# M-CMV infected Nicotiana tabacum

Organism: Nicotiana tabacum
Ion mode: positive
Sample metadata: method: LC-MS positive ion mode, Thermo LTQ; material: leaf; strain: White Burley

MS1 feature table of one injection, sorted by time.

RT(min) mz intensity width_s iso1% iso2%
6.04 685.0 1.6e4 3 - -
6.05 702.6 4.5e4 6 - -
6.05 877.8 4.5e4 6 - -
6.05 933.8 3.1e4 5 - -
6.05 399.6 2.3e4 6 - -
6.05 658.1 1.6e4 4 - -
6.05 303.5 1.5e4 6 - -
6.05 869.6 1.4e4 5 - -
6.06 850.8 6.6e4 4 75 -
6.06 638.4 3.7e4 2 - -
6.06 669.4 2.4e4 3 - -
6.06 602.4 1.7e4 2 - -
6.06 640.7 1.6e4 5 - -
6.06 665.7 1.5e4 7 - -
6.06 749.8 1.3e4 3 - -
6.06 795.7 5.3e4 4 - -
6.06 908.8 4.2e4 5 - -
6.06 206.1 2.9e4 14 - -
6.06 900.7 2.7e4 4 - -
6.06 784.7 2.5e4 4 62 -
6.06 975.5 2.2e4 4 - -
6.06 743.6 2.1e4 3 - -
6.06 834.4 1.8e4 6 - -
6.06 748.6 1.6e4 3 - -
6.06 295.7 1.6e4 7 - -
6.06 890.1 1.5e4 6 - -
6.06 823.5 1.5e4 4 - -
6.06 316.4 1.4e4 3 - -
6.06 964.0 1.4e4 5 - -
6.06 302.3 1.4e4 4 - -
6.06 840.4 1.3e4 4 - -
6.06 641.7 1.3e4 5 - -
6.07 876.7 5.3e4 4 - -
6.07 850.0 5.2e4 3 - -
6.07 997.9 2.0e4 3 - -
6.07 462.4 1.9e4 2 49 -
6.07 837.8 1.8e4 6 - -
6.07 617.8 1.8e4 4 - -
6.07 980.8 1.8e4 3 - -
6.07 286.7 1.5e4 5 - -
6.07 912.8 1.5e4 5 - -
6.07 656.5 1.3e4 6 - -
6.08 998.9 3.1e4 3 - -
6.08 721.8 3.0e4 5 - -
6.08 818.6 2.6e4 3 69 -
6.08 704.9 2.6e4 2 - -
6.08 923.8 2.5e4 4 80 -
6.08 643.8 2.3e4 5 - -
6.08 944.6 2.1e4 3 - -
6.08 936.9 2.1e4 4 - -
6.08 975.9 1.8e4 4 - -
6.08 758.3 1.8e4 2 - -
6.08 864.0 1.8e4 5 86 -
6.08 295.2 1.7e4 3 - -
6.08 870.0 1.6e4 5 - -
6.08 195.0 1.6e4 5 - -
6.08 322.8 1.6e4 2 - -
6.08 400.5 1.6e4 2 - -
6.08 745.4 1.6e4 2 - -
6.08 833.8 1.6e4 3 - -
6.08 992.8 1.5e4 5 - -
6.08 684.5 1.5e4 3 - -
6.08 659.7 1.5e4 3 - -
6.08 857.2 1.4e4 5 - -
6.08 958.9 1.4e4 4 - -
6.08 929.0 1.4e4 4 - -
6.08 860.7 1.4e4 3 - -
6.08 353.5 1.4e4 4 - -
6.08 197.1 1.3e4 5 - -
6.08 885.7 6.8e4 4 - -
6.08 907.7 6.2e4 12 - -
6.08 880.8 5.3e4 5 76 -
6.08 848.8 4.9e4 2 - -
6.08 901.9 4.2e4 4 - -
6.08 674.8 3.1e4 2 27 -
6.08 890.7 2.9e4 3 63 -
6.08 817.6 2.9e4 4 - -
6.08 671.9 2.8e4 2 41 -
6.08 854.0 2.7e4 5 - -
6.08 883.9 2.5e4 2 57 -
6.08 838.7 2.3e4 4 54 -
6.08 791.0 2.3e4 5 - -
6.08 859.7 2.3e4 3 77 -
6.08 930.0 2.1e4 4 91 -
6.08 894.8 2.1e4 4 - -
6.08 780.9 1.8e4 6 - -
6.08 858.9 1.8e4 3 - -
6.08 915.3 1.8e4 3 - -
6.08 593.6 1.7e4 2 - -
6.08 748.9 1.7e4 1 - -
6.08 763.9 1.7e4 2 75 -
6.08 782.8 1.4e4 3 - -
6.08 835.7 1.4e4 3 - -
6.08 932.5 1.4e4 6 - -
6.08 834.9 1.3e4 3 - -
6.09 210.1 5.4e4 3 24 -
6.09 905.8 4.9e4 4 - -
6.09 792.7 4.8e4 3 52 -
6.09 766.1 4.1e4 10 - -
6.09 673.8 3.9e4 3 - -
